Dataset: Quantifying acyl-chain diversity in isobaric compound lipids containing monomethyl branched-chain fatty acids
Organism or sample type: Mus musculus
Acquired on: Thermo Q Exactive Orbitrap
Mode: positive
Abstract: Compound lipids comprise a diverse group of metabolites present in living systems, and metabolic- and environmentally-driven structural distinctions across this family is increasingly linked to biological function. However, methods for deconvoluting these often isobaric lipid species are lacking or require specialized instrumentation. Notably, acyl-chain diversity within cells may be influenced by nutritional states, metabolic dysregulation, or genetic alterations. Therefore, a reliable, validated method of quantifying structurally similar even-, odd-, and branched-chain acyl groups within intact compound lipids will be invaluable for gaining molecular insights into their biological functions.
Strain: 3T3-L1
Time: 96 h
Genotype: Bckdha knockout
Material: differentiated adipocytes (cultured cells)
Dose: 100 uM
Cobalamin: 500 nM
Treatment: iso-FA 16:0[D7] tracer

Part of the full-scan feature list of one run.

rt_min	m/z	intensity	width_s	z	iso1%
27.70	838.8575	7.5e5	4	1	44
27.70	904.8320	7.4e5	3	1	53
27.70	836.7687	7.3e5	4	-	-
27.70	864.8720	5.9e5	4	-	-
27.70	549.4877	5.5e5	4	1	43
27.70	902.8159	5.5e5	4	1	55
27.70	803.7811	5.1e5	5	-	-
27.70	862.7840	5.1e5	5	1	63
27.70	885.8612	4.9e5	3	1	62
27.70	864.7988	4.7e5	7	-	-
27.70	732.5529	4.7e5	3	-	-
27.70	808.7394	4.2e5	5	-	-
27.70	853.7257	4.0e5	5	1	58
27.70	827.7107	3.8e5	4	1	54
27.70	825.6943	3.4e5	5	1	54
27.70	799.7517	3.4e5	6	-	-
27.70	872.7697	3.3e5	5	-	-
27.70	766.6912	3.1e5	7	-	-
27.78	888.8382	4.7e5	18	1	66
27.81	935.8787	5.0e5	16	-	-
27.82	976.9265	7.1e5	9	1	68
27.82	990.9419	5.0e5	8	1	87
27.82	927.7778	3.8e5	7	1	61
27.83	911.8036	1.6e6	8	1	59
27.83	962.9107	4.5e5	10	1	70
27.84	948.8936	3.5e5	9	-	-
27.85	551.5389	3.1e5	10	1	44
27.88	820.7388	3.3e6	2	1	53
27.88	848.7698	3.2e6	2	1	63
27.88	850.7847	3.1e6	2	1	53
27.88	824.7685	2.4e6	2	1	56
27.88	829.7980	2.1e6	2	1	52
27.88	857.8287	1.5e6	2	1	55
27.88	876.8008	1.4e6	2	1	59
27.88	846.7546	1.3e6	2	1	56
27.88	827.7825	1.2e6	2	1	54
27.88	831.8125	1.1e6	2	1	51
27.88	818.7234	1.1e6	2	1	57
27.88	855.8140	1.1e6	2	1	65
27.88	878.8149	1.0e6	2	1	48
27.88	794.7227	9.3e5	2	1	57
27.88	874.7858	8.0e5	2	1	72
27.88	792.7073	7.3e5	2	1	59
27.88	796.7378	6.0e5	2	-	-
27.88	836.8422	5.3e5	2	1	56
27.88	801.7664	4.3e5	2	1	68
27.88	904.8317	4.2e5	2	1	74
27.88	862.7848	4.2e5	2	1	53
27.88	834.7543	4.2e5	2	1	59
27.88	838.8573	4.2e5	2	1	53
27.88	836.7696	4.1e5	2	1	56
27.88	902.8160	3.7e5	2	1	64
27.88	864.8730	3.3e5	2	1	47
27.88	864.8004	3.2e5	2	1	47
27.94	950.9106	8.2e5	8	-	-
27.94	936.8946	4.8e5	8	-	-
27.94	964.9262	6.4e5	8	1	68
27.95	820.7385	1.5e6	3	1	51
27.95	823.7575	9.6e5	3	-	-
27.95	829.7975	8.3e5	4	1	55
27.95	849.7730	8.2e5	3	-	-
27.95	846.7541	6.3e5	3	1	56
27.95	818.7229	5.1e5	3	1	55
27.95	827.7821	4.6e5	3	1	62
27.95	874.7858	4.5e5	3	-	-
27.95	855.8137	4.1e5	4	-	-
27.95	579.5341	3.4e5	7	1	44
27.96	885.7878	1.4e6	8	1	56
27.96	951.9140	6.2e5	7	-	-
27.96	886.8370	6.0e5	7	1	65
27.96	937.8976	4.0e5	6	1	28
27.96	922.8776	3.6e5	8	-	-
27.96	901.7617	3.4e5	7	-	-
27.99	822.7538	2.1e6	2	1	52
27.99	850.7846	1.9e6	2	1	58
27.99	848.7697	1.6e6	2	1	57
27.99	824.7689	1.5e6	2	1	50
27.99	820.7386	1.4e6	2	1	57
27.99	829.7979	9.0e5	2	1	63
27.99	876.8004	8.6e5	2	1	60
27.99	857.8281	7.9e5	2	1	66
27.99	831.8120	6.1e5	2	1	53
27.99	878.8147	5.9e5	2	1	48
27.99	846.7540	5.5e5	2	1	68
27.99	827.7826	5.1e5	2	1	56
27.99	855.8141	4.9e5	2	1	58
27.99	794.7225	4.7e5	2	-	-
27.99	874.7856	4.3e5	2	-	-
27.99	796.7372	3.4e5	2	-	-
27.99	792.7068	3.2e5	2	-	-
28.00	852.9096	6.0e5	7	1	56
28.00	862.8221	5.7e5	8	1	62
28.00	818.7232	5.0e5	2	1	58
28.04	897.8972	3.1e5	11	-	-
28.06	806.7955	1.0e6	7	1	57
28.09	871.8815	1.2e6	9	1	60
28.09	876.8373	4.2e5	9	-	-
28.10	836.8060	3.8e5	7	-	-
28.10	836.8425	3.2e5	4	-	-
28.20	820.7384	3.4e6	2	1	56
28.20	848.7693	3.2e6	2	1	56
28.20	850.7843	3.1e6	2	1	54
28.20	824.7684	2.4e6	2	1	50
28.20	829.7979	1.9e6	2	1	57
28.20	857.8286	1.4e6	2	-	-
28.20	846.7541	1.3e6	2	1	62
28.20	818.7232	1.2e6	2	1	55
28.20	831.8118	1.1e6	2	-	-
28.20	827.7823	1.1e6	2	1	57
28.20	855.8139	1.1e6	2	1	55
28.20	794.7224	1.0e6	2	1	53
28.20	792.7071	8.1e5	2	1	51
28.20	874.7853	8.0e5	2	1	60
28.20	878.8135	7.9e5	2	1	55
28.20	796.7375	5.9e5	2	1	56
28.20	838.8566	4.7e5	2	1	53
28.20	883.8447	4.7e5	2	1	57
28.20	836.8412	4.5e5	2	1	52
28.20	801.7668	4.4e5	2	1	57
28.20	834.7538	4.2e5	2	-	-
28.20	836.7690	4.0e5	2	1	51
28.20	859.8396	4.0e5	2	-	-
28.20	864.8728	3.3e5	4	1	65
28.20	885.8601	3.3e5	2	-	-
28.20	902.8161	3.3e5	2	1	73
28.22	572.5990	1.0e6	9	1	43
28.22	967.9387	5.9e5	10	1	64
28.26	845.8659	1.3e6	8	1	57
28.26	544.5677	6.2e5	8	1	49
28.26	850.8216	5.1e5	6	1	54
28.26	890.8535	8.3e5	12	-	-
28.27	893.8802	8.1e5	7	-	-
28.27	850.7841	3.1e6	2	-	-
28.27	829.7978	2.2e6	2	1	60
28.27	857.8287	1.6e6	2	1	56
28.27	846.7545	1.5e6	2	1	62
28.27	876.8002	1.5e6	2	1	60
28.27	818.7232	1.3e6	2	1	60
28.27	855.8138	1.3e6	2	1	55
28.27	827.7821	1.2e6	2	1	59
28.27	794.7224	1.2e6	2	1	52
28.27	831.8126	1.1e6	2	1	50
28.27	874.7856	9.4e5	2	1	63
28.27	792.7070	8.0e5	2	1	57
28.27	796.7371	6.3e5	2	1	55
28.27	836.8415	5.6e5	2	1	58
28.27	838.8570	4.9e5	2	1	46
28.27	836.7698	4.9e5	2	-	-
28.27	801.7666	4.8e5	2	1	47
28.27	826.7761	4.7e5	2	-	-
28.27	834.7538	4.5e5	2	1	58
28.27	862.7846	3.9e5	2	-	-
28.27	904.8310	3.9e5	2	-	-
28.27	549.4877	3.6e5	2	-	-
28.27	864.8740	3.5e5	3	-	-
28.28	891.8565	5.3e5	13	-	-
28.29	894.8848	6.0e5	7	1	38
28.30	941.9232	7.6e5	20	1	60
28.30	878.8150	6.6e5	2	-	-
28.30	832.8159	3.6e5	2	-	-
28.32	592.5741	4.1e5	11	-	-
28.34	563.5394	7.9e5	8	1	37
28.36	848.7698	3.2e6	2	1	59
28.36	850.7847	3.0e6	2	1	53
28.36	824.7684	2.2e6	2	1	49
28.36	829.7980	1.8e6	2	1	56
28.36	846.7541	1.4e6	2	1	69
28.36	857.8290	1.4e6	2	1	57
28.36	876.8003	1.4e6	2	1	56
28.36	818.7232	1.3e6	2	1	56
28.36	827.7821	1.2e6	2	1	58
28.36	794.7222	1.1e6	2	1	49
28.36	831.8123	1.1e6	2	1	41
28.36	591.5707	9.9e5	13	-	-
28.36	855.8137	9.8e5	2	1	60
28.36	874.7860	8.6e5	2	1	64
28.36	792.7072	8.3e5	2	1	58
28.36	878.8143	7.3e5	2	1	52
28.36	796.7374	6.2e5	2	1	55
28.36	838.8576	4.7e5	2	1	50
28.36	836.8414	4.5e5	2	1	61
28.36	801.7670	4.5e5	2	1	55
28.36	883.8447	4.4e5	2	1	65
28.36	862.7846	4.2e5	2	1	54
28.36	834.7538	3.9e5	2	1	70
28.36	836.7698	3.8e5	2	-	-
28.36	732.5520	3.6e5	3	-	-
28.36	803.7805	3.1e5	4	1	42
28.37	864.8375	2.7e6	9	1	61
28.37	869.7927	8.1e5	10	1	63
28.38	986.9106	7.5e5	11	1	68
28.40	912.8516	4.3e5	6	1	57
28.44	960.8951	2.3e6	10	1	65
28.46	848.7699	2.2e6	4	1	58
28.46	846.7539	9.5e5	4	1	61
28.46	822.7541	2.9e6	3	1	56
28.46	850.7847	2.5e6	3	1	59
28.46	820.7386	2.2e6	3	1	58
28.46	824.7685	1.9e6	3	1	48
28.46	829.7977	1.3e6	3	1	59
